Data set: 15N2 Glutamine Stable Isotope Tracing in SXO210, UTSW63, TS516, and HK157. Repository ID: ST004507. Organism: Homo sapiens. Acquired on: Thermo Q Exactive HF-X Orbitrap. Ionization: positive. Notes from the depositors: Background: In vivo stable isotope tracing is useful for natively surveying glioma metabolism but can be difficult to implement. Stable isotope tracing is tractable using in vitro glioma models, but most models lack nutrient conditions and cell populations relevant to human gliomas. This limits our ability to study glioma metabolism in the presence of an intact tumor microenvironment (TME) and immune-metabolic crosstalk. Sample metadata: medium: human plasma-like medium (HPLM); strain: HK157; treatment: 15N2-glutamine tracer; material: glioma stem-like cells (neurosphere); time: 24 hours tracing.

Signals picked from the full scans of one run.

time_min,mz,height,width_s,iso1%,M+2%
6.73,139.111,3.6e4,16,-,-
6.75,199.038,4.0e5,19,-,-
6.75,111.091,2.4e5,14,-,-
6.75,166.051,1.8e5,15,-,-
6.75,201.071,7.0e4,14,-,-
6.75,208.169,6.1e4,37,-,-
6.75,372.828,5.4e4,12,-,-
6.75,101.107,3.4e4,6,-,-
6.77,206.077,1.1e5,8,-,-
6.77,162.098,1.0e5,9,-,-
6.77,206.027,7.5e4,16,-,-
6.77,300.860,7.0e4,22,-,-
6.77,125.071,5.8e4,15,-,-
6.77,80.954,3.3e4,13,-,-
6.79,162.075,4.0e5,7,11,-
6.79,247.003,1.8e5,12,-,-
6.79,200.893,1.2e5,13,-,-
6.79,162.095,1.1e5,5,-,-
6.79,105.042,9.5e4,29,-,-
6.79,104.107,7.3e4,14,-,-
6.79,202.969,6.5e4,20,-,-
6.79,129.102,6.0e4,12,-,-
6.79,156.042,5.8e4,21,-,-
6.79,242.961,5.7e4,9,-,-
6.79,372.100,3.3e4,19,-,-
6.79,130.086,2.9e4,21,-,-
6.81,103.039,2.5e5,7,-,-
6.81,176.875,2.2e5,8,-,-
6.81,266.865,1.9e5,13,-,-
6.81,200.068,1.9e5,6,-,-
6.81,262.981,1.8e5,14,-,-
6.81,180.978,1.2e5,17,-,-
6.81,262.977,9.6e4,13,-,-
6.81,168.945,8.4e4,10,-,-
6.81,306.857,7.6e4,10,-,-
6.81,260.906,6.5e4,10,-,-
6.81,131.129,6.0e4,35,-,-
6.81,465.142,5.9e4,8,-,-
6.81,356.854,5.8e4,9,-,-
6.81,200.022,5.7e4,8,-,-
